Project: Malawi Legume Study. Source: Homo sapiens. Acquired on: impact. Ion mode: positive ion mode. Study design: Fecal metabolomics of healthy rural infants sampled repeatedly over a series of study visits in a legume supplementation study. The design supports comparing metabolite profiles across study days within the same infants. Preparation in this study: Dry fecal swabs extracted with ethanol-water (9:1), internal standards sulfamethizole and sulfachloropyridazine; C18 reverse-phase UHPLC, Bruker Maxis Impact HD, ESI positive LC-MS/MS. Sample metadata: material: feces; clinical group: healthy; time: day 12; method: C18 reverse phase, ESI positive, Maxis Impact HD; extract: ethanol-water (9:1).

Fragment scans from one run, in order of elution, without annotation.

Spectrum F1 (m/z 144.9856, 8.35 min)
- high (over 30%): 121.970	144.984
- mid (5 to 30%): 104.050	131.965
- low (up to 5%): 86.060	121.924	123.965	129.031

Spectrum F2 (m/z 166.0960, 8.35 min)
- high (over 30%): 124.089
- mid (5 to 30%): 125.077	148.089	149.093
- low (up to 5%): 83.058	84.045	107.063	108.046	109.001	110.074	121.962	124.049	126.102

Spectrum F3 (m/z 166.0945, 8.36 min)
- high (over 30%): 124.089
- mid (5 to 30%): 81.043	125.076	148.090	149.087

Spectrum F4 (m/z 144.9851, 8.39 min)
- high (over 30%): 121.967	144.985
- mid (5 to 30%): 85.041	122.974	123.969	131.965
- low (up to 5%): 117.981

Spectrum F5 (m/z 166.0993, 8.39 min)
- high (over 30%): 124.089	166.101
- mid (5 to 30%): 84.046	125.076	125.084	126.066	148.090
- low (up to 5%): 109.078	149.078

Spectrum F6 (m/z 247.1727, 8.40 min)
- high (over 30%): 124.089
- mid (5 to 30%): 107.969	124.072	125.091	136.088	148.089	165.111	176.131	189.119
- low (up to 5%): 83.057	162.964	177.121	181.977	206.141	212.105	230.122

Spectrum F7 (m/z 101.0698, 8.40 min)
- high (over 30%): 101.073
- mid (5 to 30%): 83.086

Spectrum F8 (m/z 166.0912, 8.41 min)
- high (over 30%): 124.090
- mid (5 to 30%): 107.062	124.052	125.084	148.090	149.084
- low (up to 5%): 80.943	126.104	149.863

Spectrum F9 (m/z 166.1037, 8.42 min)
- high (over 30%): 124.089	166.101
- low (up to 5%): 107.063	125.078	126.074	148.092	149.088

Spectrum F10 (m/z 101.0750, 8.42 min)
- high (over 30%): 101.074
- mid (5 to 30%): 83.087

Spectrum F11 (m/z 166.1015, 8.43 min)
- high (over 30%): 124.089	166.101
- mid (5 to 30%): 125.078	148.091
- low (up to 5%): 81.043	84.043	94.068	122.084	126.056

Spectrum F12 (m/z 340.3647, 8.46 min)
- high (over 30%): 338.115	340.363
- mid (5 to 30%): 163.079	338.344
- low (up to 5%): 80.949	91.057	128.986	175.038	200.152	245.073	271.315	279.212	281.082	296.155	300.832	311.324	337.957	338.177

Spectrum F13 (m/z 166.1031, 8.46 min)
- high (over 30%): 124.088	166.100
- mid (5 to 30%): 125.090	148.087	149.080
- low (up to 5%): 83.063	107.061	108.054	109.008	121.075	123.082	125.073	127.053	141.113	164.141

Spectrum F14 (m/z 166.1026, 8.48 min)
- high (over 30%): 124.088	166.099
- mid (5 to 30%): 125.087
- low (up to 5%): 85.040	107.061	109.002	126.073	148.086	149.108

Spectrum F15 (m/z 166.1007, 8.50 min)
- high (over 30%): 124.087	166.098
- mid (5 to 30%): 84.042	125.071	125.083	148.088
- low (up to 5%): 84.081	121.079	126.078

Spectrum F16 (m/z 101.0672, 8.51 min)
- high (over 30%): 101.070
- mid (5 to 30%): 83.086
- low (up to 5%): 84.088

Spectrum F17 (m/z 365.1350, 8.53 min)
- high (over 30%): 365.135
- mid (5 to 30%): 90.976	158.962	226.953
- low (up to 5%): 80.949	87.975	150.985	161.030	167.047	167.066	177.084	243.112	298.912	303.159	306.143	336.896	348.198	363.106

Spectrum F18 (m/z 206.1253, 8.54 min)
- high (over 30%): 148.086	165.113
- mid (5 to 30%): 101.963	124.086	125.064	135.971	147.088	153.982	164.080	188.117

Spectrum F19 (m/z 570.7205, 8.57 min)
- high (over 30%): 570.717
- mid (5 to 30%): 81.031	123.046	169.198	177.112	200.118	237.030	284.812	285.805	305.869	344.785	360.009	369.183	553.603	567.861	568.349	568.396	568.574

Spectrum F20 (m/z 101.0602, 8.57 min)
- high (over 30%): 83.085

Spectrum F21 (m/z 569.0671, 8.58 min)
- high (over 30%): 87.042	117.089	154.134	158.963	186.128	197.125	200.956	215.148	226.949	299.897	300.280	310.306	313.197	319.213	400.222	407.054	448.291	498.814

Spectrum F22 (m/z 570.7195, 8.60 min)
- high (over 30%): 570.718
- mid (5 to 30%): 86.102	99.050	117.090	131.031	149.128	184.888	216.912	233.180	267.174	282.277	342.773	483.452	505.325	516.651	524.358	560.249	568.562

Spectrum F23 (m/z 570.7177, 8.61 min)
- high (over 30%): 570.720
- mid (5 to 30%): 108.085	117.091	226.955	233.030	282.283	568.555
- low (up to 5%): 123.083	151.123	156.021	186.124	247.826	256.814	267.180	356.917	360.258	438.785	555.403

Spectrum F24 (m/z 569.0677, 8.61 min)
- high (over 30%): 140.069	186.133	215.145	226.952
- mid (5 to 30%): 117.095	158.961	184.893	248.835	266.272	276.155	282.278	301.306	362.923	398.832	414.183	496.339	507.022	561.341

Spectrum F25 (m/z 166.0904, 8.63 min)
- high (over 30%): 124.087
- mid (5 to 30%): 83.058	107.060	125.073	125.086	148.087
- low (up to 5%): 81.041	124.052

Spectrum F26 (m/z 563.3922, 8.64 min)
- high (over 30%): 561.325
- mid (5 to 30%): 157.105	158.960	166.128	177.119	182.132	226.956	299.307	337.116	367.066	389.246	393.220	519.014	559.870	560.377	560.521	561.270	561.410

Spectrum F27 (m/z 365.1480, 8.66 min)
- high (over 30%): 90.975	158.969	168.038	184.889	252.876
- mid (5 to 30%): 124.087	151.075	226.949	230.139	231.060	237.112	243.099	247.127	277.891	305.238	308.119	308.159	326.916

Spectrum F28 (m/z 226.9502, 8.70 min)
- high (over 30%): 90.976	158.963
- mid (5 to 30%): 140.996	161.967	163.963	167.056	179.978
- low (up to 5%): 115.965	142.990	153.091	170.085	211.101

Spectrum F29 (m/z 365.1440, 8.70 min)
- high (over 30%): 90.978	158.958	168.038	226.953	363.219
- mid (5 to 30%): 128.951	176.980	184.870	184.892	200.857	202.900	215.138	226.129	233.040	243.100	252.869	279.163	321.893

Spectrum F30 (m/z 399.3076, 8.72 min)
- high (over 30%): 399.305
- mid (5 to 30%): 108.991	109.101	123.041	181.087	184.892	186.983	189.011	221.120	231.128	259.087	307.207	311.988	331.962	338.105	352.799	354.012	397.285

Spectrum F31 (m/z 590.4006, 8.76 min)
- high (over 30%): 587.551	588.553	590.403
- mid (5 to 30%): 117.091	175.132	184.889	247.828	302.208	310.307	353.799	423.235	587.415	587.461	588.391
- low (up to 5%): 115.074	186.124	233.176	252.881

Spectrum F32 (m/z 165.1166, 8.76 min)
- high (over 30%): 124.087
- mid (5 to 30%): 83.060	107.061	125.081	148.087
- low (up to 5%): 108.056

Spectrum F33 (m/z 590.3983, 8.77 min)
- high (over 30%): 587.552	588.553	590.398
- mid (5 to 30%): 81.033	117.090	186.122	215.145	244.173	247.829	587.477	588.392	588.504	588.747
- low (up to 5%): 222.974	252.877	286.854	310.307	588.455

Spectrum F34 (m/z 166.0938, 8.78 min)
- high (over 30%): 124.086	166.098
- mid (5 to 30%): 107.062	125.089	148.084
- low (up to 5%): 84.044	84.074	123.091	149.076

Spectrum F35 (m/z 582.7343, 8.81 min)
- high (over 30%): 87.044	117.091	206.137	273.189	303.943	306.892
- mid (5 to 30%): 81.031	184.889	243.153	244.140	247.785	251.821	253.932	282.276	397.936	415.792	443.233	488.963

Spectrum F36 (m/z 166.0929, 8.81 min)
- high (over 30%): 124.087
- mid (5 to 30%): 148.086
- low (up to 5%): 84.040

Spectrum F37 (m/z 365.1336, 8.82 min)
- high (over 30%): 365.135
- mid (5 to 30%): 90.975	158.965	184.882	226.952
- low (up to 5%): 126.027	163.000	180.990	182.952	202.897	225.117	226.915	238.844	243.084	298.970	305.198	320.866	349.339

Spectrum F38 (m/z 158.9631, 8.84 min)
- high (over 30%): 90.976
- mid (5 to 30%): 100.073	116.088	121.966	143.074	145.088

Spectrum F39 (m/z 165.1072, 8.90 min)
- high (over 30%): 124.088
- mid (5 to 30%): 84.040	107.059	123.094	125.079
- low (up to 5%): 81.042	119.062	126.071	147.092	148.088	149.064	149.090

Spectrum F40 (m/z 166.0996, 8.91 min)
- high (over 30%): 124.087	166.097
- mid (5 to 30%): 125.072	125.091	148.087
- low (up to 5%): 81.043	84.044	107.058	123.093	124.048	138.104	150.068

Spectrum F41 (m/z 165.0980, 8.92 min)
- high (over 30%): 124.086
- mid (5 to 30%): 107.061	125.075	148.085
- low (up to 5%): 120.080	123.048	126.043	147.087

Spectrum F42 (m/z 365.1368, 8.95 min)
- high (over 30%): 365.138
- mid (5 to 30%): 90.976	226.949
- low (up to 5%): 80.948	123.082	131.087	158.960	165.043	182.888	184.865	192.921	221.117	223.093	268.268	291.153	300.796	300.999	305.144

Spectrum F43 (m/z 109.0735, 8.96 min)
- high (over 30%): 109.077
- mid (5 to 30%): 108.081	109.055
- low (up to 5%): 108.048

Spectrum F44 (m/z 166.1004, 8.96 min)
- high (over 30%): 124.087	166.098
- mid (5 to 30%): 84.044	120.088	125.074	148.085
- low (up to 5%): 85.029	107.061

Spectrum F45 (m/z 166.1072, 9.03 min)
- high (over 30%): 124.087
- mid (5 to 30%): 107.060	125.070	125.089
- low (up to 5%): 83.061	148.087	150.063

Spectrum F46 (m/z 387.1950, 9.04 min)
- high (over 30%): 385.262	387.199
- mid (5 to 30%): 99.050	135.006	136.051	146.971	166.968	169.031	184.888	187.122	190.896	218.911	252.878	299.143	317.216	341.197	385.178	385.216

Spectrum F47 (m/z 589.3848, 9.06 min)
- high (over 30%): 587.549
- mid (5 to 30%): 352.808	496.902	589.391
- low (up to 5%): 90.974	184.891	197.124	337.087	346.790	465.223	484.258	586.818

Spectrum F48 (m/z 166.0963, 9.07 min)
- high (over 30%): 124.087	166.098
- mid (5 to 30%): 125.082
- low (up to 5%): 84.042	107.060	148.082

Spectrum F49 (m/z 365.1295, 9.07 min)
- high (over 30%): 365.135
- mid (5 to 30%): 90.975	158.963	226.949
- low (up to 5%): 82.947	95.046	96.924	108.984	124.086	155.067	159.965	177.090	213.984	219.109	233.095	235.092	249.001	249.104

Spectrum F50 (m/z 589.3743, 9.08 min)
- high (over 30%): 587.549
- mid (5 to 30%): 87.045	368.960	587.486	589.382
- low (up to 5%): 184.884	203.066	295.890	496.884	586.516

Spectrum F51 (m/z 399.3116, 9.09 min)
- high (over 30%): 399.308
- mid (5 to 30%): 87.976	91.054	169.031	175.037	209.054	235.130	284.815	339.160
- low (up to 5%): 100.111	126.067	148.922	162.999	163.076	173.041	199.071	302.787	333.051

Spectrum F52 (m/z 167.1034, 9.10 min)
- high (over 30%): 124.087
- mid (5 to 30%): 125.084	126.062	148.086
- low (up to 5%): 96.043	110.059	151.004	165.111

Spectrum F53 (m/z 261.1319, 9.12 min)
- high (over 30%): 261.131
- mid (5 to 30%): 87.980	107.966	126.025	133.971	148.088	158.964	184.888	204.078	209.134	218.067	235.093
- low (up to 5%): 190.887	198.110	203.069	203.127	244.140

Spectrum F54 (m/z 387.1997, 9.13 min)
- high (over 30%): 184.887	387.200
- mid (5 to 30%): 80.944	105.001	168.039	173.993	181.083	209.080	216.918	217.087	218.095	239.150	252.876	255.118	341.194	385.179	385.246	385.298

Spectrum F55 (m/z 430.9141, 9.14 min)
- high (over 30%): 226.952	429.280
- mid (5 to 30%): 90.975	152.007	158.963	165.010	177.086	184.877	213.130	218.908	219.138	252.868	383.245	428.309	429.198	429.225	429.322	429.370

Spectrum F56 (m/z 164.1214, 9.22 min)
- high (over 30%): 124.087	148.086
- mid (5 to 30%): 82.063	83.059	90.964	96.067	105.031	107.061	109.077	123.072	123.088	125.083	135.069	148.980	149.085

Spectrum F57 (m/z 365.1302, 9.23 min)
- high (over 30%): 365.135
- mid (5 to 30%): 90.976	158.966	226.956
- low (up to 5%): 80.941	99.124	162.992	180.969	182.896	184.884	296.116	308.187	309.210	322.988	349.287	362.905	363.210	363.239

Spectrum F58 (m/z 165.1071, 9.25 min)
- high (over 30%): 124.087
- mid (5 to 30%): 83.061	148.089
- low (up to 5%): 84.043	107.058	108.910	149.090

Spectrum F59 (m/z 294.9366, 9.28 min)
- high (over 30%): 90.977	158.965	226.952
- mid (5 to 30%): 125.018	147.053	163.917	169.032	189.098	207.099	213.131	227.134	229.129	237.110	238.157	254.134	258.982	293.142	293.176

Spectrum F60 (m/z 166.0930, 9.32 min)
- high (over 30%): 124.087
- mid (5 to 30%): 125.071	125.090	148.086	149.076
- low (up to 5%): 138.065	139.084

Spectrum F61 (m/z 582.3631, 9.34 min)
- high (over 30%): 582.369
- mid (5 to 30%): 82.947	101.072	162.998	195.972	220.945	226.953	242.282	243.938	253.913	263.960	331.940	399.932	463.527	559.368	575.246	579.684	580.392

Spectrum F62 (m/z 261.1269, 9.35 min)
- high (over 30%): 261.129
- mid (5 to 30%): 90.004	90.977	92.984	122.942	125.064	126.027	158.877	158.944	174.093	178.111	205.119	231.089	259.122
- low (up to 5%): 179.109	189.092	221.141	244.124

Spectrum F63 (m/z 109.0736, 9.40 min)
- high (over 30%): 109.075
- mid (5 to 30%): 108.082

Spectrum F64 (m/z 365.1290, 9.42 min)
- high (over 30%): 90.977	158.965	226.952
- mid (5 to 30%): 147.117	158.069	161.056	169.046	170.032	184.890	213.064	228.963	295.895	298.187	299.003	317.881	321.993	324.970	363.221

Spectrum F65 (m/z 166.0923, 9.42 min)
- high (over 30%): 124.087
- mid (5 to 30%): 125.075	148.087
- low (up to 5%): 123.080

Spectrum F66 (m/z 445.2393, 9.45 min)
- high (over 30%): 443.337	445.236
- mid (5 to 30%): 80.019	80.950	133.084	139.109	147.011	158.967	226.947	234.019	259.036	263.964	315.089	320.170	371.159	377.157	400.243	443.234

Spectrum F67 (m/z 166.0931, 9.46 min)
- high (over 30%): 124.087	166.097
- mid (5 to 30%): 125.082	148.086
- low (up to 5%): 83.061	84.044	107.059

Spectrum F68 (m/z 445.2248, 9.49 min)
- high (over 30%): 443.337
- mid (5 to 30%): 90.979	141.090	151.098	179.071	184.889	187.146	211.992	213.984	241.070	259.038	269.146	315.097	329.163	344.166	399.232	443.056	443.230

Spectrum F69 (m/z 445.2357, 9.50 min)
- high (over 30%): 443.329	445.235
- mid (5 to 30%): 90.978	100.117	107.965	190.089	195.973	416.727	443.230	443.382
- low (up to 5%): 123.044	170.028	184.898	255.116	301.155	309.138	331.942	443.452

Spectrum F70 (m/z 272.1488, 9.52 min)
- high (over 30%): 272.149
- mid (5 to 30%): 134.998	148.084	149.072	158.958	164.078	173.082	186.102	213.057	216.128	217.105	230.142	231.140	239.123	254.134	257.122	270.235	270.313

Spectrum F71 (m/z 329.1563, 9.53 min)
- high (over 30%): 90.977	329.157
- mid (5 to 30%): 127.109	158.961	190.900	191.012	207.120	263.954	283.156	286.313
- low (up to 5%): 104.068	125.021	149.046	160.972	172.002	195.025	226.126	271.137

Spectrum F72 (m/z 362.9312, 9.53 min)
- high (over 30%): 90.976	158.965	226.953
- mid (5 to 30%): 79.046	80.948	108.989	126.026	134.972	147.080	158.915	284.298	295.909	317.164	318.090	358.994	360.174	361.143	361.267

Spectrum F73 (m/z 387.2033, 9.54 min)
- high (over 30%): 387.200
- mid (5 to 30%): 87.978	145.097	145.183	147.139	184.904	190.015	190.890	191.018	227.076	259.095	295.114	321.198	342.193	385.171	385.193	385.254	385.290

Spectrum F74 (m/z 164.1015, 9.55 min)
- high (over 30%): 124.087	148.088
- mid (5 to 30%): 82.064	83.057	107.064	122.071	147.098
